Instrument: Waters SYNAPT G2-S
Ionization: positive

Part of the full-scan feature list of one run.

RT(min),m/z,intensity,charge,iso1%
9.61,828.664,1.1e3,-,-
9.61,245.099,8.7e2,-,-
9.61,837.624,4.5e2,-,-
9.61,566.886,4.2e2,-,-
9.61,789.620,4.0e2,-,-
9.61,726.618,4.0e2,-,-
9.61,682.619,3.8e2,-,-
9.61,258.279,3.6e2,-,-
9.61,727.584,3.2e2,-,-
9.61,662.536,3.1e2,-,-
9.69,282.221,1.9e3,-,-
9.69,712.596,1.4e3,-,-
9.69,827.634,9.5e2,-,-
9.69,752.628,8.6e2,-,-
9.69,787.589,5.7e2,-,-
9.69,285.131,4.8e2,-,-
9.69,846.668,4.2e2,-,-
9.69,754.644,4.0e2,-,-
9.69,134.072,3.4e2,-,-
9.75,261.131,1.1e3,-,-
9.75,360.243,1.0e3,-,-
9.75,216.128,5.8e2,-,-
9.75,761.588,5.6e2,-,-
9.75,180.113,3.9e2,-,-
9.75,796.691,3.7e2,-,-
9.75,182.191,3.5e2,-,-
9.83,165.113,1.2e3,-,-
9.83,841.624,1.1e3,-,-
9.83,689.579,4.8e2,-,-
9.83,800.653,4.5e2,-,-
9.83,731.624,4.5e2,-,-
9.83,830.696,4.2e2,-,-
9.83,611.184,4.0e2,-,-
9.83,789.588,3.8e2,-,-
9.83,273.130,3.7e2,-,-
9.83,724.645,2.9e2,-,-
9.89,257.136,1.4e3,-,-
9.89,151.097,1.4e3,-,-
9.89,301.161,8.2e2,-,-
9.89,753.634,6.2e2,-,-
9.89,741.598,4.2e2,-,-
9.89,164.119,4.1e2,-,-
9.89,343.171,3.7e2,-,-
9.89,139.086,3.5e2,-,-
9.89,132.081,2.9e2,-,-
9.89,126.078,2.9e2,-,-
9.89,416.035,2.8e2,-,-
9.95,792.666,1.2e3,-,-
9.95,274.170,4.2e2,-,-
9.95,153.102,3.6e2,-,-
9.95,843.660,3.4e2,-,-
10.02,759.606,1.8e3,-,-
10.02,519.402,8.9e2,-,-
10.02,271.188,8.2e2,-,-
10.02,713.608,6.8e2,-,-
10.02,834.242,6.1e2,-,-
10.02,816.679,5.4e2,-,-
10.02,373.218,4.8e2,-,-
10.02,766.664,4.7e2,-,-
10.02,227.126,4.6e2,-,-
10.02,776.646,4.5e2,-,-
10.02,775.597,4.3e2,-,-
10.02,790.678,4.1e2,-,-
10.02,180.067,3.4e2,-,-
10.02,231.138,2.9e2,-,-
10.08,174.082,8.1e2,-,-
10.08,696.648,6.0e2,-,-
10.08,787.576,4.6e2,-,-
10.08,757.593,4.4e2,-,-
10.08,683.617,4.2e2,-,-
10.08,317.120,4.0e2,-,-
10.08,493.389,3.6e2,-,-
10.08,195.122,3.2e2,-,-
10.08,106.952,2.9e2,-,-
10.08,133.077,2.6e2,-,-
10.16,752.635,9.8e2,-,-
10.16,846.703,8.8e2,-,-
10.16,796.657,7.1e2,-,-
10.16,848.726,6.2e2,-,-
10.16,546.423,5.8e2,-,-
10.16,838.657,5.6e2,-,-
10.16,259.115,5.1e2,-,-
10.16,268.978,3.9e2,-,-
10.16,200.237,3.2e2,-,-
10.16,152.082,3.1e2,-,-
10.16,769.588,2.4e2,-,-
10.22,383.312,1.8e3,-,-
10.22,427.338,1.0e3,-,-
10.22,471.364,1.0e3,-,-
10.22,712.635,4.1e2,-,-
10.22,801.602,3.7e2,-,-
10.30,819.686,1.4e3,-,-
10.30,243.120,8.9e2,-,-
10.30,732.578,8.1e2,-,-
10.30,828.686,6.0e2,-,-
10.30,130.065,5.8e2,-,-
10.30,150.128,5.6e2,-,-
10.30,201.110,5.2e2,-,-
10.30,761.574,3.9e2,-,-
10.30,684.608,3.0e2,-,-
